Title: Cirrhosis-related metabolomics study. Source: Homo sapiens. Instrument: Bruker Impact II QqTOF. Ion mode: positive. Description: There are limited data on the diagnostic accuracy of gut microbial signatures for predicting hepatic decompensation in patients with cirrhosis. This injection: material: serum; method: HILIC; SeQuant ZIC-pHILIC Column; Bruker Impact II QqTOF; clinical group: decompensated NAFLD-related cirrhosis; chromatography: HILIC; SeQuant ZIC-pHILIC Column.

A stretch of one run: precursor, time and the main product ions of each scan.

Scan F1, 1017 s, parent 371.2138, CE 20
197.100  100

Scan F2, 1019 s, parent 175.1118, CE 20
70.065  100
116.070  24
130.097  11
158.092  5
72.081  4
71.068  3
71.049  3
112.087  3

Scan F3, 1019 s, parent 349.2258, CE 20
175.118  100

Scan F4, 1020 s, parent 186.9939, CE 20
104.992  100

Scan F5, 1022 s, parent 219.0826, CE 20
219.082  100
98.974  58

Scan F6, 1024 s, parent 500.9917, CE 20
268.998  100
186.994  83
104.992  64
254.982  52
418.988  35
433.005  20
172.978  14
351.001  11
270.002  9
336.986  8
90.976  6
500.993  6

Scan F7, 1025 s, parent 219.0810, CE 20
219.083  100
159.049  31
104.992  25
177.060  23

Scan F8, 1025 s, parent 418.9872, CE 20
104.992  100
186.995  55
268.998  40
254.982  36
172.978  11
90.977  6
187.997  4
270.002  3
105.996  3

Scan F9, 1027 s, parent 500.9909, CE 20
268.998  100
186.994  77
104.993  66
254.982  46
418.989  34
433.005  19
172.979  13
336.986  12
270.001  9
351.002  8
500.991  5
90.977  5
255.985  4
419.994  4
187.997  4

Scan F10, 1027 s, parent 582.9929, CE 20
268.998  100
186.994  40
254.982  36
433.004  35
418.990  34
500.992  30
104.992  24
515.011  15
270.000  10
501.994  7
582.996  7
351.001  6
172.980  5
434.012  3

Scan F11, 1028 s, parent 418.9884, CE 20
104.992  100
186.994  50
268.998  43
254.982  32
172.979  9
90.977  9
187.997  4
255.985  2

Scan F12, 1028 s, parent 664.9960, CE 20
268.998  100
500.992  46
515.007  45
433.004  44
418.988  30
254.982  27
665.003  20
351.000  14
186.995  13
582.992  10
270.000  9
336.985  8
501.995  7
516.006  6
104.993  6

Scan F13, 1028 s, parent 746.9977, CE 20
433.004  100
268.998  99
515.006  66
582.994  58
418.989  52
500.992  49
597.011  33
746.998  33
664.999  29
254.982  23
351.001  20
434.010  14
270.002  14
186.995  12
583.999  12

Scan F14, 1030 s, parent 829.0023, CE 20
515.006  100
433.004  85
500.992  68
268.999  65
828.999  47
664.999  36
418.988  35
679.014  28
582.999  25
516.012  17
747.002  16
597.005  16
501.993  15

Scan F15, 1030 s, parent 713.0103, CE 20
268.997  100
433.005  66
515.005  61
500.993  25
418.989  21
186.993  21
597.009  19
351.001  18
582.996  14
254.981  13
383.089  13
270.001  11
516.012  10
679.012  9

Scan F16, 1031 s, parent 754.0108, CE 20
268.998  100
515.006  95
433.003  83
500.991  35
597.013  21
351.000  20
186.994  19
418.985  19
254.981  15
679.013  14
664.998  14
270.001  13
516.013  12
434.008  10

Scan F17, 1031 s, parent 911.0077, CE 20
515.005  100
433.004  75
500.989  54
911.004  52
582.993  50
597.005  48
268.996  34
679.007  32
828.995  30
747.004  26

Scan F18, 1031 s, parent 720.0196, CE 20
268.997  100
515.008  94
433.004  75
597.011  23
186.994  17
679.012  16
351.000  15
516.007  12
104.992  12
434.006  11
270.001  9

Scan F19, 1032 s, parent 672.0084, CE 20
268.997  100
433.004  56
515.008  56
186.995  24
500.993  20
254.981  17
418.988  16
351.002  14
104.992  12
597.011  11
270.001  9
516.010  9
434.006  7
664.992  6
582.997  6

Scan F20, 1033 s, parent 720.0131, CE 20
268.998  100
515.009  89
433.006  74
597.010  23
679.013  21
351.001  16
186.995  14
516.011  11
434.009  10
270.001  8
104.993  7
598.011  6

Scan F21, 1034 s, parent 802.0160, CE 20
515.006  100
433.003  79
268.998  57
597.012  33
679.013  29
761.020  20
351.000  18
516.011  16
186.995  9
434.010  9
598.013  9
680.023  8
270.001  7

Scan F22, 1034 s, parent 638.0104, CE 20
268.998  100
433.003  51
515.009  44
186.995  22
104.992  16
597.011  13
351.003  11
270.001  8
434.009  7
516.011  6
598.014  3
435.006  2
517.010  2

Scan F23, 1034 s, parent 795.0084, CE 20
515.008  100
433.005  84
268.997  78
597.012  39
500.994  30
679.021  21
582.996  19
350.999  17
664.994  16
418.988  14
186.995  14
516.010  12
761.025  11
747.004  10

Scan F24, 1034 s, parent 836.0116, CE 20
515.008  100
433.005  79
268.998  63
597.011  40
679.010  30
500.993  30
664.995  20
351.001  18
761.020  17
516.009  13
828.999  12
418.989  12
746.994  12
434.007  11
582.993  10

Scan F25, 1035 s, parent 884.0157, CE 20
515.008  100
433.006  50
597.012  34
268.999  32
679.016  30
843.022  23
761.014  20
516.009  14
351.001  10
680.022  8
186.994  8

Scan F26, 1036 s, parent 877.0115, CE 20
515.007  100
433.003  65
268.997  36
597.009  31
500.991  30
679.011  28
516.011  17
418.989  16
761.014  15
829.003  15
843.017  14
664.990  14
583.001  14

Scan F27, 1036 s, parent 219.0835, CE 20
219.082  100
104.992  82
177.060  51
159.052  39

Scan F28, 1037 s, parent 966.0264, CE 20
515.007  100
433.005  50
679.015  47
597.013  45
761.014  37
268.999  27
843.016  27
516.011  20
925.028  17

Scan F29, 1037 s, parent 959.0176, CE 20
515.008  100
433.003  64
597.011  63
679.010  57
268.997  40
761.017  30
500.992  27
843.021  27
911.007  24

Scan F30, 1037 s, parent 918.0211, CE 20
515.007  100
433.006  74
679.017  51
597.013  43
268.997  42
843.016  27
761.013  26
500.993  26
418.988  20
829.000  18
665.003  17
516.014  15
350.999  14
746.999  12
582.992  12

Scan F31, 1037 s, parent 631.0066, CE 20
268.998  100
433.005  49
515.008  38
186.994  27
500.991  20
418.988  16
254.982  14
351.001  14
104.992  12
597.008  11
583.002  8
434.007  8
383.089  6
516.009  6
270.000  6
501.996  4
336.986  3
219.082  3

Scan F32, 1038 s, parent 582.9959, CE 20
268.997  100
186.994  34
418.989  31
254.982  31
500.990  29
433.004  27
104.992  19
515.006  13
270.001  7
172.978  6
351.002  6
582.992  5
419.993  4
501.994  4
434.004  4
336.985  3
255.987  3
187.998  2

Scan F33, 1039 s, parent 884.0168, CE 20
515.008  100
433.005  61
597.010  40
268.998  37
679.013  30
761.017  24
843.019  22
516.011  14
434.009  8
680.021  8
350.999  8
598.015  8
844.027  7
762.013  7

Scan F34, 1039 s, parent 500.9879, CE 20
268.998  100
186.995  73
104.993  52
254.982  43
418.991  31
433.004  15
172.979  10
351.002  10
336.986  7
270.002  5
500.993  5
187.999  4
419.992  3
90.977  3
255.983  3
434.006  3

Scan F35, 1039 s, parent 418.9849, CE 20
104.992  100
186.995  50
268.998  44
254.982  31
172.978  11
90.977  7
270.004  3
187.997  3

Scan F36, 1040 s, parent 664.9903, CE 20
268.998  100
500.992  68
515.009  48
433.005  40
418.989  27
665.000  23
254.982  22
351.001  15
186.994  14
582.998  10
270.001  8
501.994  8
104.992  7
516.012  6
336.987  5
597.014  4
419.994  4
434.007  4

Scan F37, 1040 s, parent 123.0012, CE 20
81.031  100

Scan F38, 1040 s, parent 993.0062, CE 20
515.010  100
993.003  82
679.014  60
665.000  56
500.992  42
829.003  40
433.002  34
597.011  30
747.001  29
761.019  24

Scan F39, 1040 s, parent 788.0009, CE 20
268.997  100
515.008  98
433.005  86
597.013  46
679.016  31
500.994  31
761.024  15
351.002  15
516.014  14
186.995  13
418.989  12

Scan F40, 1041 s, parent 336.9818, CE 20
104.992  100
186.995  35
254.982  14
90.976  13
172.979  12
268.997  10
105.996  2

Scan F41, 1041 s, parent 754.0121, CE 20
515.009  100
268.998  92
433.005  88
500.992  31
597.014  24
418.988  20
351.002  18
679.016  17
186.994  16
516.012  14
665.001  12
583.000  12
254.982  11
104.993  10
434.009  10
270.004  8
747.002  7
598.016  6
501.994  5

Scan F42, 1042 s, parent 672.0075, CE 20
268.997  100
433.004  61
515.007  59
500.992  26
186.994  23
418.990  18
104.992  17
254.982  17
351.000  17
597.015  13
270.001  9
664.998  9
434.007  8
516.013  8
582.999  7
336.984  4
419.992  3

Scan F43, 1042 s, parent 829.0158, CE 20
515.007  100
433.004  67
500.992  66
268.998  44
664.995  32
418.990  20
597.010  18
679.013  18
350.999  15
582.997  14
747.002  14
516.010  12
254.981  11
434.006  9
501.993  7

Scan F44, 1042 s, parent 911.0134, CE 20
515.009  100
433.004  88
500.990  63
911.007  58
582.995  44
747.001  34
665.000  33
679.011  31
597.010  30
268.998  29
828.996  23
761.016  21
516.013  19
418.986  18

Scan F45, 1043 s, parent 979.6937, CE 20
515.005  100
433.002  53
269.000  46
679.013  44
597.010  43
843.016  34

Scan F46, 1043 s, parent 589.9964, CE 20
268.998  100
433.006  34
186.995  32
515.008  28
104.993  24
500.992  18
254.982  17
418.990  13
351.002  9
270.000  6
582.996  5
434.010  5
516.011  4
501.994  3

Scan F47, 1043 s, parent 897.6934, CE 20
515.007  100
433.003  70
268.998  59
597.014  47
761.018  33
679.016  32
843.015  30

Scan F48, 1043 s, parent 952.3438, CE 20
515.006  100
268.997  41
433.006  37
679.016  23
843.020  23
597.009  19
500.997  19
761.013  18
925.026  15
746.997  13

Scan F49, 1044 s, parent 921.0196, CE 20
515.008  100
433.005  49
597.011  48
679.011  37
761.017  28
843.018  24
268.997  21
516.012  10
351.001  6
844.015  5
762.017  5
680.016  5
434.013  5
500.989  5
598.016  5
665.001  4
829.005  3
747.000  3
186.994  2
270.001  2

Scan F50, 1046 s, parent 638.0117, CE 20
268.998  100
433.004  68
515.008  62
186.994  30
104.992  19
597.013  19
351.002  15
516.011  9
270.001  8
434.006  8
598.015  3

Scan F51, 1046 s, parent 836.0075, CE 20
515.008  100
433.004  67
268.997  53
679.011  26
597.008  26
500.992  23
516.013  17
350.999  15
761.014  15
665.000  14
582.996  12
829.006  12
434.008  11
418.987  10
746.997  8
186.994  7
517.009  6

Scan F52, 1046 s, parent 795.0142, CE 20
515.007  100
433.005  73
268.997  68
597.012  28
500.992  27
679.015  18
351.003  15
418.988  13
582.995  12
516.009  12
664.998  12
761.017  11
747.004  9
434.010  8
186.993  8
598.010  6
270.001  6
254.980  5

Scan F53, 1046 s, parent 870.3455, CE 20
515.008  100
433.005  68
268.997  57
597.009  37
679.013  31
843.019  22
761.016  20
500.991  17

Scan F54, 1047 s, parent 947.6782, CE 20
515.006  100
433.005  61
268.996  46
679.015  42
597.012  39
761.014  35
843.020  25
680.015  17
925.032  14
500.994  14

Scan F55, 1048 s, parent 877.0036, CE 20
515.007  100
433.004  75
268.997  46
679.014  36
597.012  34
500.996  28
761.016  24
843.021  20
829.001  17
516.011  15
582.994  15
418.990  14
746.997  12
664.999  12
351.000  10
598.013  8

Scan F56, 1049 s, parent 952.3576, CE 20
515.007  100
433.005  57
597.011  53
268.996  42
679.013  38
761.018  35
843.015  30
925.024  18
516.010  16

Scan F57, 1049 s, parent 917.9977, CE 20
515.007  100
433.004  59
597.013  34
268.997  33
679.012  33
843.017  29
829.004  19
761.014  18
500.993  18
664.999  13
351.002  11
583.000  10
516.009  10
598.018  9
747.012  8
680.022  8
911.002  7

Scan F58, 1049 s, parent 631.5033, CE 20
268.998  100
433.006  51
515.009  35
186.995  27
500.992  21
104.993  17
254.982  15
418.990  15
351.001  12
597.012  11
516.012  8
270.001  8
582.995  7
434.009  4
172.978  2
271.003  2

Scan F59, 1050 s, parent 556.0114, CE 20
268.998  100
186.995  51
104.992  41
433.004  39
515.008  36
351.002  8
270.001  7
516.010  5
434.008  4
187.998  2

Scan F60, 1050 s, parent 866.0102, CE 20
515.007  100
268.999  68
433.005  67
679.014  40
597.011  37
500.990  22
843.025  21
761.019  18
351.003  14
516.010  10
762.023  10
186.995  10
